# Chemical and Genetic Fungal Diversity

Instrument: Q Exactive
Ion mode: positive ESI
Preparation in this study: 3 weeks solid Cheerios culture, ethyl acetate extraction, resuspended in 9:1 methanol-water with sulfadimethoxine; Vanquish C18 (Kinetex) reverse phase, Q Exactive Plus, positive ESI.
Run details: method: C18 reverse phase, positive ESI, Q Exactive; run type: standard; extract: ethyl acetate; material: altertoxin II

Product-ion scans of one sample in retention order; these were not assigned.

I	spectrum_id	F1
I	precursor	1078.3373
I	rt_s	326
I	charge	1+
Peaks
m/z: 448.1277 | int: 100
m/z: 392.0653 | int: 91
m/z: 434.1120 | int: 59
m/z: 378.0496 | int: 44
m/z: 336.0032 | int: 16
m/z: 449.1308 | int: 13
m/z: 393.0681 | int: 9
m/z: 345.0156 | int: 9
m/z: 435.1149 | int: 8
m/z: 584.2509 | int: 6

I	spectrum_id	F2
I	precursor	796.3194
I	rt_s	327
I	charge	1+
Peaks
m/z: 448.1276 | int: 100
m/z: 392.0652 | int: 86
m/z: 449.1306 | int: 13
m/z: 336.0030 | int: 12
m/z: 393.0681 | int: 9
m/z: 345.0157 | int: 4
m/z: 374.0548 | int: 4

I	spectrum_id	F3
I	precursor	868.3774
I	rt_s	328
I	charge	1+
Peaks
m/z: 448.1277 | int: 100
m/z: 392.0653 | int: 98
m/z: 449.1308 | int: 26
m/z: 393.0681 | int: 20
m/z: 671.2726 | int: 14
m/z: 336.0030 | int: 13
m/z: 517.2111 | int: 10
m/z: 374.1037 | int: 8
m/z: 406.0934 | int: 5
m/z: 395.1378 | int: 5

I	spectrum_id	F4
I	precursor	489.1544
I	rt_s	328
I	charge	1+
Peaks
m/z: 392.0650 | int: 100
m/z: 448.1275 | int: 81
m/z: 336.0029 | int: 21
m/z: 393.0678 | int: 12
m/z: 449.1305 | int: 12
m/z: 345.0154 | int: 9
m/z: 374.0548 | int: 6
m/z: 350.0544 | int: 4
m/z: 278.9817 | int: 3
m/z: 334.9950 | int: 3

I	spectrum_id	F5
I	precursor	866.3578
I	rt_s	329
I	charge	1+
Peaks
m/z: 448.1279 | int: 100
m/z: 392.0654 | int: 91
m/z: 449.1307 | int: 14
m/z: 393.0680 | int: 10
m/z: 336.0029 | int: 10
m/z: 390.0693 | int: 7
m/z: 446.1332 | int: 7
m/z: 669.2594 | int: 6
m/z: 577.2104 | int: 4
m/z: 391.0685 | int: 4

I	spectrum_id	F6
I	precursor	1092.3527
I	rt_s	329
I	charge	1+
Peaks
m/z: 448.1272 | int: 100
m/z: 392.0648 | int: 86
m/z: 336.0027 | int: 14
m/z: 449.1302 | int: 11
m/z: 393.0676 | int: 8
m/z: 345.0152 | int: 6
m/z: 374.0546 | int: 4

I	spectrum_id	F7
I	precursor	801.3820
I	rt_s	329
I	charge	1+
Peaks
m/z: 392.0652 | int: 100
m/z: 448.1274 | int: 85
m/z: 407.1731 | int: 37
m/z: 604.2791 | int: 28
m/z: 389.1636 | int: 21
m/z: 336.0031 | int: 14
m/z: 449.1287 | int: 13
m/z: 393.0683 | int: 13
m/z: 586.2676 | int: 11
m/z: 346.1089 | int: 9

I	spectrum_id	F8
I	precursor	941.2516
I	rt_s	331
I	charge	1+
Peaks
m/z: 448.1274 | int: 100
m/z: 392.0650 | int: 86
m/z: 449.1303 | int: 15
m/z: 336.0028 | int: 13
m/z: 393.0678 | int: 11
m/z: 345.0153 | int: 5
m/z: 374.0547 | int: 4

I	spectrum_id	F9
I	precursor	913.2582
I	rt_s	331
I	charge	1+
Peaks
m/z: 392.0650 | int: 100
m/z: 448.1274 | int: 96
m/z: 716.1532 | int: 58
m/z: 336.0029 | int: 16
m/z: 449.1306 | int: 14
m/z: 717.1558 | int: 13
m/z: 674.1424 | int: 13
m/z: 393.0679 | int: 10
m/z: 447.1204 | int: 8
m/z: 539.0756 | int: 7

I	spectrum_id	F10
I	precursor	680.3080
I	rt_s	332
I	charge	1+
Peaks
m/z: 465.1307 | int: 100
m/z: 609.2596 | int: 88
m/z: 680.3088 | int: 42
m/z: 412.1555 | int: 38
m/z: 637.2908 | int: 24
m/z: 438.1429 | int: 23
m/z: 610.2623 | int: 20
m/z: 364.0710 | int: 17
m/z: 448.1267 | int: 16
m/z: 421.1414 | int: 15

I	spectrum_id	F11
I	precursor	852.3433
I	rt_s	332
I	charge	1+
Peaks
m/z: 595.2208 | int: 100
m/z: 392.0669 | int: 78
m/z: 448.1277 | int: 69
m/z: 655.2417 | int: 45
m/z: 391.0698 | int: 42
m/z: 596.2238 | int: 18
m/z: 449.1303 | int: 18
m/z: 307.0128 | int: 17
m/z: 393.0687 | int: 16
m/z: 335.0077 | int: 14

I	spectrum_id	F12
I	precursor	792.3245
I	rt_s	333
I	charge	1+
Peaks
m/z: 448.1276 | int: 100
m/z: 392.0660 | int: 95
m/z: 391.0700 | int: 25
m/z: 595.2207 | int: 24
m/z: 307.0127 | int: 14
m/z: 449.1304 | int: 13
m/z: 336.0031 | int: 12
m/z: 393.0686 | int: 11
m/z: 335.0075 | int: 8
m/z: 613.2307 | int: 7

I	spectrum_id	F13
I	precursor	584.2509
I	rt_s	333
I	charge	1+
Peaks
m/z: 272.0798 | int: 100
m/z: 430.1886 | int: 100
m/z: 584.2513 | int: 53
m/z: 290.0902 | int: 27
m/z: 390.1207 | int: 25
m/z: 408.1315 | int: 21
m/z: 295.0956 | int: 16
m/z: 254.0689 | int: 13
m/z: 431.1934 | int: 12
m/z: 431.1444 | int: 9

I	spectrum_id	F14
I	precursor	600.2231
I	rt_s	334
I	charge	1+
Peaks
m/z: 406.0936 | int: 100
m/z: 600.2235 | int: 30
m/z: 446.1613 | int: 26
m/z: 378.0987 | int: 21
m/z: 281.0463 | int: 17
m/z: 376.0829 | int: 15
m/z: 391.0701 | int: 14
m/z: 307.0129 | int: 11
m/z: 407.0966 | int: 11
m/z: 288.0521 | int: 10

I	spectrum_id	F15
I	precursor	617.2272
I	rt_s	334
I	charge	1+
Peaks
m/z: 390.0621 | int: 100
m/z: 405.0855 | int: 61
m/z: 585.1998 | int: 29
m/z: 423.0960 | int: 28
m/z: 419.1742 | int: 27
m/z: 406.0917 | int: 22
m/z: 391.0669 | int: 20
m/z: 402.1115 | int: 15
m/z: 445.1531 | int: 14
m/z: 388.0964 | int: 11

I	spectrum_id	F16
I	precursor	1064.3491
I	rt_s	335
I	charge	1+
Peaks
m/z: 419.1741 | int: 100
m/z: 420.1773 | int: 22
m/z: 448.1274 | int: 19
m/z: 392.0650 | int: 19
m/z: 716.1531 | int: 12
m/z: 449.1303 | int: 5
m/z: 393.0681 | int: 4
m/z: 363.1112 | int: 3
m/z: 336.0028 | int: 3

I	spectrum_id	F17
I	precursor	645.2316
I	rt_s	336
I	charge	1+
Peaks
m/z: 448.1278 | int: 100
m/z: 392.0654 | int: 96
m/z: 336.0031 | int: 16
m/z: 449.1308 | int: 11
m/z: 393.0685 | int: 9
m/z: 345.0158 | int: 6
m/z: 374.0550 | int: 5
m/z: 390.0638 | int: 3

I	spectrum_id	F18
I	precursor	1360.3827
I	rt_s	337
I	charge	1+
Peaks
m/z: 716.1530 | int: 100
m/z: 392.0651 | int: 45
m/z: 674.1424 | int: 42
m/z: 1163.2759 | int: 33
m/z: 448.1273 | int: 33
m/z: 717.1583 | int: 31
m/z: 539.0760 | int: 24
m/z: 968.1832 | int: 15
m/z: 521.0650 | int: 14
m/z: 921.1354 | int: 14

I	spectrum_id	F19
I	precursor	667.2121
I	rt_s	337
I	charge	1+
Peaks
m/z: 448.1279 | int: 100
m/z: 392.0654 | int: 99
m/z: 336.0030 | int: 14
m/z: 163.0236 | int: 14
m/z: 449.1307 | int: 13
m/z: 393.0683 | int: 12
m/z: 667.2122 | int: 12
m/z: 345.0156 | int: 5
m/z: 317.2870 | int: 4
m/z: 374.0555 | int: 3

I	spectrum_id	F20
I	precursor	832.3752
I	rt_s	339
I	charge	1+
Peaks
m/z: 392.0655 | int: 100
m/z: 448.1280 | int: 94
m/z: 365.1399 | int: 30
m/z: 449.1310 | int: 15
m/z: 336.0032 | int: 14
m/z: 393.0682 | int: 12
m/z: 438.1684 | int: 8
m/z: 406.1665 | int: 7
m/z: 383.1502 | int: 6
m/z: 347.1291 | int: 5

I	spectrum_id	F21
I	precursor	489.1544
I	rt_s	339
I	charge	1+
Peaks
m/z: 392.0649 | int: 100
m/z: 448.1274 | int: 80
m/z: 336.0028 | int: 21
m/z: 449.1305 | int: 11
m/z: 393.0678 | int: 10
m/z: 345.0154 | int: 9
m/z: 374.0546 | int: 6
m/z: 350.0545 | int: 4
m/z: 278.9815 | int: 3
m/z: 334.9947 | int: 3

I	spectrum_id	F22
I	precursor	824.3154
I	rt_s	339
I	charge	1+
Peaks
m/z: 448.1278 | int: 100
m/z: 392.0653 | int: 92
m/z: 449.1307 | int: 15
m/z: 336.0031 | int: 13
m/z: 393.0681 | int: 12
m/z: 345.0158 | int: 4

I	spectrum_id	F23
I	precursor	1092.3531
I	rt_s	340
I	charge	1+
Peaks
m/z: 448.1273 | int: 100
m/z: 392.0649 | int: 89
m/z: 336.0028 | int: 16
m/z: 449.1304 | int: 13
m/z: 393.0677 | int: 9
m/z: 345.0154 | int: 7
m/z: 374.0546 | int: 5

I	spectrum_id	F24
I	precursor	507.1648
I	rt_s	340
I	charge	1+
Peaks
m/z: 392.0653 | int: 100
m/z: 448.1277 | int: 77
m/z: 203.1062 | int: 51
m/z: 336.0030 | int: 17
m/z: 393.0680 | int: 11
m/z: 449.1310 | int: 10
m/z: 345.0155 | int: 8
m/z: 204.1095 | int: 8
m/z: 374.0548 | int: 5

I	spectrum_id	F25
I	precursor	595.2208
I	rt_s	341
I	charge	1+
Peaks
m/z: 595.2211 | int: 100
m/z: 391.0702 | int: 67
m/z: 307.0130 | int: 60
m/z: 335.0077 | int: 34
m/z: 392.0760 | int: 17
m/z: 432.0964 | int: 15
m/z: 363.0754 | int: 13
m/z: 409.0803 | int: 7
m/z: 398.1197 | int: 6
m/z: 194.1172 | int: 5

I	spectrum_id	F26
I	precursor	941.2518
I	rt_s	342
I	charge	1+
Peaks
m/z: 448.1275 | int: 100
m/z: 392.0651 | int: 90
m/z: 336.0029 | int: 14
m/z: 449.1306 | int: 13
m/z: 393.0679 | int: 10
m/z: 345.0156 | int: 5
m/z: 374.0548 | int: 4

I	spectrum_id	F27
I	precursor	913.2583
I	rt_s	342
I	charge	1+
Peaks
m/z: 448.1275 | int: 100
m/z: 392.0651 | int: 97
m/z: 716.1534 | int: 62
m/z: 336.0029 | int: 15
m/z: 717.1556 | int: 14
m/z: 449.1306 | int: 14
m/z: 674.1424 | int: 13
m/z: 393.0679 | int: 11
m/z: 447.1205 | int: 8
m/z: 539.0760 | int: 7

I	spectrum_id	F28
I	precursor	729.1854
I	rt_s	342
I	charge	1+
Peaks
m/z: 392.0653 | int: 100
m/z: 448.1277 | int: 83
m/z: 336.0030 | int: 14
m/z: 449.1313 | int: 12
m/z: 393.0683 | int: 11
m/z: 345.0159 | int: 5
m/z: 374.0548 | int: 4

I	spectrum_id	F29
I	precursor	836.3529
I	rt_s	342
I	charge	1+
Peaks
m/z: 448.1278 | int: 100
m/z: 392.0653 | int: 76
m/z: 449.1305 | int: 16
m/z: 393.0678 | int: 11
m/z: 336.0033 | int: 8
m/z: 345.0149 | int: 3
m/z: 390.0695 | int: 3

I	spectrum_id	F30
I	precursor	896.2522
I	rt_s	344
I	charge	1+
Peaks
m/z: 392.0653 | int: 100
m/z: 448.1278 | int: 98
m/z: 336.0031 | int: 16
m/z: 449.1310 | int: 14
m/z: 393.0686 | int: 12
m/z: 345.0159 | int: 6
m/z: 374.0545 | int: 4
